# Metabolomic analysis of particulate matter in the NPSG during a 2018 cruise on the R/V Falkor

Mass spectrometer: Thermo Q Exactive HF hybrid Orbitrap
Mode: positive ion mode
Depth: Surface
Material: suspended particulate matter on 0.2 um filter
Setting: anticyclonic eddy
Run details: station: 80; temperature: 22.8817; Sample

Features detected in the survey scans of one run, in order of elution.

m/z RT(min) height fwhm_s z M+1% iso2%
244.191 5.56 5.8e4 6 - - -
359.206 5.56 5.7e4 12 - - -
62.982 5.56 5.5e4 43 - - -
183.138 5.58 9.3e4 406 - - -
336.326 5.58 8.8e4 70 - - -
235.133 5.58 7.6e4 14 - - -
292.212 5.58 7.2e4 57 - - -
64.017 5.58 6.7e4 29 - - -
420.223 5.58 6.6e4 13 - - -
139.087 5.59 7.7e4 104 - - -
265.144 5.59 7.3e4 19 - - -
60.065 5.59 6.1e4 6 - - -
151.148 5.62 1.0e5 170 - - -
259.118 5.62 9.7e4 306 - - -
243.160 5.62 7.2e4 19 - - -
167.118 5.62 6.0e4 5 - - -
136.076 5.62 5.9e4 13 - - -
205.127 5.64 1.8e5 24 - - -
136.112 5.64 1.5e5 400 - - -
354.212 5.64 8.6e4 87 - - -
125.060 5.65 2.9e5 488 - - -
325.201 5.65 1.1e5 213 - - -
390.212 5.65 1.1e5 257 - - -
140.107 5.65 7.6e4 26 - - -
199.169 5.65 7.4e4 13 - - -
106.066 5.65 6.4e4 27 - - -
385.221 5.65 6.0e4 7 - - -
87.056 5.65 6.0e4 10 - - -
378.212 5.67 2.9e5 435 - - -
392.228 5.67 2.8e5 395 - - -
118.123 5.67 2.4e5 13 - - -
269.138 5.67 2.0e5 75 - - -
213.149 5.67 1.9e5 131 - - -
255.123 5.67 1.7e5 434 - - -
366.213 5.67 1.7e5 399 - - -
244.155 5.67 1.6e5 435 - - -
215.164 5.67 1.5e5 455 - - -
241.107 5.67 1.3e5 122 - - -
341.196 5.67 1.2e5 269 - - -
299.149 5.67 1.1e5 419 - - -
424.254 5.67 1.1e5 102 - - -
337.205 5.67 1.1e5 211 - - -
239.164 5.67 1.1e5 118 - - -
251.128 5.67 1.1e5 84 - - -
381.230 5.67 1.1e5 32 - - -
357.191 5.67 1.0e5 340 - - -
237.112 5.67 9.2e4 32 - - -
358.222 5.67 8.9e4 23 - - -
325.164 5.67 8.2e4 11 - - -
161.133 5.67 7.9e4 23 - - -
198.113 5.67 7.7e4 25 - - -
448.291 5.67 7.2e4 6 - - -
183.077 5.67 7.0e4 18 - - -
165.063 5.67 6.8e4 8 - - -
300.181 5.67 6.5e4 7 - - -
345.191 5.67 6.0e4 14 - - -
321.210 5.67 5.2e4 10 - - -
215.128 5.68 2.6e5 444 - - -
225.112 5.68 2.2e5 475 - - -
320.171 5.68 1.8e5 290 - - -
285.170 5.68 1.8e5 296 - - -
436.254 5.68 1.5e5 131 - - -
408.223 5.68 1.5e5 316 - - -
306.155 5.68 1.5e5 320 - - -
410.239 5.68 1.3e5 274 - - -
285.132 5.68 1.2e5 256 - - -
272.149 5.68 1.1e5 38 - - -
315.180 5.68 1.1e5 294 - - -
376.197 5.68 1.0e5 171 - - -
434.239 5.68 8.9e4 185 - - -
329.196 5.68 8.8e4 234 - - -
322.223 5.68 8.5e4 34 - - -
101.080 5.68 8.3e4 43 - - -
341.158 5.68 8.0e4 32 - - -
310.310 5.68 7.4e4 10 - - -
83.015 5.68 7.0e4 51 - - -
223.097 5.68 6.3e4 12 - - -
149.060 5.68 6.2e4 9 - - -
90.056 5.68 6.1e4 25 - - -
233.915 5.70 2.3e5 119 - - -
255.159 5.70 1.8e5 434 - - -
118.154 5.70 1.7e5 11 - - -
268.104 5.70 1.1e5 21 - - -
432.259 5.70 9.8e4 62 - - -
242.150 5.70 9.0e4 25 - - -
247.167 5.70 8.7e4 62 - - -
203.092 5.70 7.8e4 173 - - -
362.181 5.70 7.8e4 22 - - -
313.044 5.70 7.7e4 40 - - -
231.116 5.70 6.9e4 14 - - -
114.055 5.70 6.3e4 7 - - -
176.139 5.71 2.4e5 18 - - -
118.181 5.71 1.2e5 15 - - -
422.239 5.71 1.1e5 166 - - -
434.275 5.71 9.7e4 189 - - -
267.122 5.71 7.7e4 384 - - -
121.094 5.71 7.3e4 9 - - -
287.185 5.71 6.5e4 7 - - -
113.071 5.71 5.9e4 19 - - -
369.228 5.71 5.1e4 9 - - -
100.113 5.73 9.2e4 17 - - -
147.081 5.73 7.7e4 119 - - -
235.165 5.74 1.1e5 12 - - -
253.180 5.74 1.0e5 415 - - -
266.223 5.74 9.6e4 177 - - -
394.208 5.74 8.4e4 265 - - -
93.041 5.74 7.9e4 7 - - -
124.038 5.74 7.1e4 7 - - -
158.101 5.74 6.4e4 11 - - -
172.133 5.74 6.1e4 28 - - -
117.756 5.76 2.2e5 19 - - -
118.419 5.76 2.1e5 12 - - -
87.094 5.76 1.9e5 20 - - -
113.108 5.76 1.3e5 45 - - -
120.972 5.76 7.1e4 41 - - -
122.071 5.76 6.5e4 23 - - -
62.073 5.76 5.6e4 9 - - -
123.103 5.77 2.3e5 19 - - -
126.105 5.77 1.2e5 18 - - -
313.164 5.77 1.1e5 394 - - -
344.207 5.77 7.7e4 32 - - -
295.190 5.77 7.2e4 87 - - -
127.112 5.77 7.2e4 152 - - -
464.286 5.77 7.0e4 14 - - -
85.029 5.77 6.9e4 10 - - -
209.117 5.79 2.1e5 424 - - -
177.091 5.79 1.2e5 97 - - -
418.244 5.79 1.2e5 137 - - -
392.264 5.79 1.0e5 46 - - -
154.123 5.79 8.6e4 403 - - -
227.335 5.79 7.2e4 20 - - -
411.989 5.79 7.1e4 9 - - -
339.180 5.79 6.9e4 9 - - -
187.144 5.79 6.9e4 21 - - -
184.097 5.79 6.7e4 7 - - -
278.212 5.79 6.0e4 23 - - -
277.199 5.79 5.9e4 7 - - -
244.118 5.79 5.7e4 8 - - -
241.144 5.80 2.3e5 482 - - -
292.139 5.80 1.2e5 312 - - -
179.143 5.80 9.7e4 328 - - -
317.160 5.80 8.5e4 101 - - -
452.249 5.80 8.2e4 62 - - -
311.148 5.80 7.8e4 36 - - -
454.265 5.80 6.9e4 25 - - -
494.296 5.80 6.4e4 21 - - -
240.143 5.80 6.2e4 14 - - -
241.179 5.80 5.9e4 8 - - -
128.107 5.80 5.1e4 9 - - -
180.052 5.82 9.4e4 27 - - -
227.092 5.82 7.7e4 152 - - -
271.190 5.82 7.5e4 76 - - -
230.175 5.82 5.7e4 12 - - -
309.170 5.82 5.5e4 14 - - -
276.144 5.83 2.6e5 476 - - -
235.913 5.83 2.1e5 117 - - -
352.197 5.83 1.8e5 246 - - -
302.160 5.83 1.4e5 65 - - -
396.223 5.83 1.1e5 153 - - -
340.197 5.83 9.1e4 29 - - -
299.185 5.83 8.5e4 290 - - -
381.230 5.83 7.4e4 33 - - -
232.191 5.83 6.9e4 12 - - -
288.144 5.83 6.4e4 13 - - -
143.107 5.83 6.4e4 103 - - -
398.239 5.83 6.0e4 20 - - -
60.065 5.83 5.7e4 6 - - -
243.207 5.83 5.5e4 16 - - -
310.186 5.85 1.2e5 280 - - -
251.164 5.85 9.5e4 402 - - -
300.181 5.85 7.8e4 12 - - -
172.116 5.85 7.0e4 7 - - -
90.056 5.85 6.9e4 13 - - -
315.301 5.85 6.0e4 17 - - -
274.274 5.87 9.8e4 428 - - -
118.182 5.87 8.4e4 7 - - -
226.144 5.87 7.4e4 132 - - -
235.133 5.87 6.6e4 7 - - -
274.129 5.87 6.3e4 12 - - -
315.143 5.87 6.0e4 13 - - -
85.077 5.87 4.9e4 7 - - -
301.165 5.88 1.6e5 434 - - -
359.206 5.88 5.9e4 14 - - -
269.088 5.90 1.5e5 20 - - -
291.070 5.91 1.6e5 21 - - -
269.175 5.91 1.3e5 442 - - -
91.030 5.91 1.1e5 479 - - -
183.113 5.91 7.9e4 70 - - -
244.191 5.91 7.8e4 46 - - -
167.143 5.91 7.2e4 127 - - -
126.042 5.91 5.0e4 6 - - -
130.050 5.94 9.7e4 41 - - -
122.105 5.94 6.4e4 6 - - -
96.089 5.97 7.8e4 126 - - -
362.181 5.97 6.6e4 20 - - -
122.547 5.97 6.5e4 17 - - -
87.056 5.97 5.7e4 6 - - -
136.051 5.99 2.5e5 24 - - -
95.061 5.99 1.1e5 154 - - -
184.105 5.99 7.9e4 126 - - -
70.066 5.99 6.8e4 42 - - -
60.065 5.99 5.4e4 5 - - -
150.058 6.00 2.6e5 22 - - -
276.196 6.00 2.5e5 484 - - -
95.050 6.00 1.3e5 134 - - -
251.985 6.00 6.4e4 6 - - -
319.195 6.00 6.2e4 21 - - -
452.249 6.00 5.6e4 14 - - -
222.134 6.02 1.1e5 28 - - -
207.138 6.02 9.0e4 126 - - -
207.102 6.02 8.6e4 109 - - -
259.118 6.02 8.5e4 142 - - -
259.154 6.02 6.7e4 10 - - -
152.082 6.02 6.4e4 49 - - -
244.118 6.02 6.1e4 5 - - -
265.143 6.02 5.0e4 9 - - -
214.107 6.03 7.5e4 126 - - -
107.072 6.03 7.2e4 17 - - -
253.106 6.03 5.4e4 14 - - -
345.190 6.05 4.8e4 11 - - -
184.097 6.06 7.0e4 5 - - -
420.223 6.06 6.1e4 33 - - -
139.143 6.08 2.5e5 20 - - -
119.086 6.08 2.0e5 133 - - -
239.128 6.08 1.9e5 447 - - -
164.057 6.08 1.6e5 27 - - -
250.129 6.08 1.4e5 180 - - -
297.170 6.08 9.7e4 424 - - -
93.138 6.08 8.1e4 16 - - -
221.117 6.08 7.9e4 38 - - -
133.032 6.08 7.1e4 16 - - -
222.149 6.08 6.1e4 38 - - -
85.029 6.08 5.9e4 17 - - -
402.248 6.08 5.5e4 6 - - -
117.103 6.08 5.4e4 9 - - -
112.084 6.09 9.8e4 475 - - -
274.129 6.09 5.8e4 18 - - -
313.143 6.09 5.3e4 13 - - -
137.133 6.09 4.7e4 8 - - -
88.040 6.11 6.7e4 60 - - -
336.165 6.11 5.2e4 10 - - -
138.137 6.13 7.6e4 16 - - -
218.103 6.13 7.6e4 128 - - -
84.045 6.13 6.6e4 9 - - -
200.128 6.13 6.0e4 9 - - -
167.118 6.13 5.5e4 14 - - -
284.149 6.13 5.1e4 7 - - -
108.081 6.14 6.4e4 25 - - -
258.170 6.16 5.7e4 8 - - -
107.050 6.17 5.3e4 8 - - -
205.090 6.19 1.6e5 20 - - -
100.113 6.19 6.8e4 133 - - -
362.181 6.20 5.7e4 27 - - -
101.108 6.20 5.3e4 6 - - -
257.139 6.22 1.7e5 478 - - -
208.116 6.22 7.1e4 15 - - -
119.069 6.22 7.0e4 21 - - -
157.170 6.22 4.6e4 14 - - -
176.092 6.23 2.0e5 24 - - -
258.134 6.23 1.1e5 182 - - -
172.097 6.23 1.0e5 169 - - -
191.089 6.23 6.6e4 17 - - -
149.060 6.23 6.1e4 30 - - -
303.155 6.23 5.9e4 5 - - -
140.079 6.26 6.0e4 47 - - -
161.133 6.26 5.7e4 34 - - -
101.080 6.28 6.4e4 17 - - -
188.092 6.28 5.9e4 28 - - -
297.132 6.28 5.4e4 11 - - -
454.265 6.28 5.4e4 19 - - -
256.155 6.28 4.7e4 15 - - -
111.044 6.29 2.1e5 479 - - -
251.985 6.29 6.4e4 35 - - -
232.191 6.29 5.7e4 8 - - -
406.207 6.29 5.3e4 12 - - -
176.128 6.31 1.7e5 20 - - -
165.128 6.31 9.8e4 437 - - -
122.071 6.31 8.2e4 19 - - -
122.547 6.31 7.3e4 35 - - -
240.123 6.31 6.9e4 47 - - -
322.223 6.31 5.9e4 8 - - -
212.136 6.31 5.8e4 10 - - -
318.228 6.34 6.3e4 4 - - -
241.004 6.34 4.9e4 8 - - -
166.071 6.34 4.8e4 15 - - -
133.101 6.35 1.1e5 141 - - -
113.071 6.35 5.4e4 12 - - -
411.989 6.35 5.3e4 11 - - -
71.050 6.35 5.3e4 10 - - -
265.143 6.35 4.9e4 13 - - -
88.051 6.38 5.9e4 8 - - -
129.055 6.38 4.6e4 9 - - -
225.079 6.40 2.2e5 21 - - -
201.025 6.40 1.1e5 13 - - -
338.181 6.40 6.8e4 85 - - -
243.159 6.40 6.6e4 39 - - -
310.310 6.40 6.3e4 12 - - -
420.223 6.40 4.8e4 5 - - -
311.148 6.40 4.8e4 8 - - -
108.081 6.41 6.4e4 177 - - -
313.045 6.41 6.1e4 11 - - -
83.086 6.41 5.1e4 11 - - -
141.054 6.43 7.3e4 49 - - -
84.056 6.43 4.7e4 5 - - -
102.128 6.43 4.7e4 13 - - -
244.093 6.45 1.9e5 17 - - -
225.207 6.45 8.9e4 300 - - -
366.249 6.45 5.8e4 29 - - -
325.164 6.45 5.8e4 11 - - -
119.069 6.45 5.5e4 12 - - -
268.155 6.45 5.0e4 6 - - -
358.222 6.45 4.9e4 17 - - -
188.038 6.46 1.1e5 15 - - -
106.066 6.46 7.1e4 136 - - -
197.081 6.46 4.9e4 4 - - -
259.154 6.48 5.8e4 17 - - -
147.984 6.48 4.3e4 9 - - -
160.133 6.49 6.1e4 9 - - -
217.107 6.51 1.6e5 457 - - -
202.108 6.51 8.0e4 149 - - -
172.133 6.51 7.1e4 46 - - -
140.107 6.51 5.4e4 16 - - -
452.249 6.51 5.1e4 18 - - -
107.050 6.51 4.5e4 15 - - -
177.058 6.52 7.7e4 13 - - -
329.196 6.54 4.9e4 7 - - -
167.118 6.54 4.8e4 10 - - -
168.044 6.54 4.7e4 6 - - -
220.155 6.57 6.7e4 17 - - -
232.191 6.57 5.8e4 17 - - -
466.265 6.57 5.1e4 10 - - -
260.186 6.57 5.1e4 15 - - -
271.191 6.58 5.4e4 5 - - -
344.207 6.60 4.9e4 5 - - -
324.166 6.60 4.7e4 7 - - -
297.133 6.60 4.4e4 10 - - -
221.085 6.61 8.7e4 14 - - -
210.088 6.61 7.1e4 15 - - -
259.154 6.61 4.9e4 11 - - -
240.123 6.63 6.1e4 12 - - -
205.123 6.63 4.7e4 6 - - -
258.170 6.63 4.5e4 6 - - -
313.044 6.63 4.3e4 7 - - -
64.017 6.64 7.4e4 25 - - -
244.118 6.64 6.9e4 122 - - -
188.092 6.64 6.4e4 20 - - -
118.123 6.64 6.1e4 21 - - -
149.060 6.64 5.7e4 52 - - -
274.129 6.64 5.4e4 14 - - -
198.113 6.66 8.8e4 58 - - -
216.123 6.66 7.7e4 100 - - -
187.144 6.66 7.1e4 144 - - -
184.097 6.66 6.3e4 82 - - -
137.133 6.66 5.9e4 21 - - -
101.080 6.66 5.7e4 10 - - -
138.028 6.67 9.1e4 27 - - -
328.086 6.67 7.4e4 6 - - -
176.111 6.67 6.9e4 18 - - -
366.249 6.67 5.8e4 6 - - -
268.155 6.67 5.7e4 16 - - -
244.191 6.67 5.5e4 16 - - -
135.030 6.69 1.8e5 16 - - -
156.052 6.69 9.6e4 14 - - -
85.029 6.69 6.1e4 10 - - -
259.077 6.69 5.9e4 6 - - -
222.149 6.69 5.7e4 18 - - -
167.047 6.69 5.7e4 7 - - -
136.076 6.71 5.3e4 22 - - -
200.128 6.71 5.0e4 20 - - -
216.107 6.72 1.3e5 16 - - -
256.079 6.72 1.0e5 15 - - -
154.051 6.72 1.0e5 20 - - -
336.326 6.72 6.1e4 6 - - -
110.035 6.72 6.1e4 10 - - -
169.069 6.72 5.6e4 39 - - -
103.051 6.72 5.4e4 8 - - -
213.112 6.74 2.2e5 98 - - -
325.088 6.74 6.6e4 7 - - -
319.195 6.74 6.0e4 27 - - -
432.259 6.75 6.8e4 9 - - -
139.123 6.77 5.2e4 42 - - -
105.074 6.80 5.3e4 34 - - -
300.181 6.84 6.2e4 10 - - -
103.087 6.84 5.2e4 5 - - -
71.050 6.84 4.6e4 19 - - -
158.154 6.86 1.4e5 128 - - -
153.102 6.86 5.8e4 61 - - -
130.050 6.87 6.8e4 112 - - -
120.973 6.87 6.5e4 43 - - -
182.081 6.87 5.8e4 13 - - -
140.079 6.87 4.6e4 6 - - -
251.985 6.89 5.4e4 19 - - -
122.032 6.90 1.7e5 15 - - -
119.069 6.90 5.6e4 97 - - -
206.139 6.92 1.2e5 24 - - -
192.102 6.92 5.7e4 14 - - -
168.069 6.93 2.1e5 15 - - -
140.021 6.93 5.4e4 8 - - -
168.102 6.95 1.9e5 37 - - -
163.033 6.95 5.5e4 24 - - -
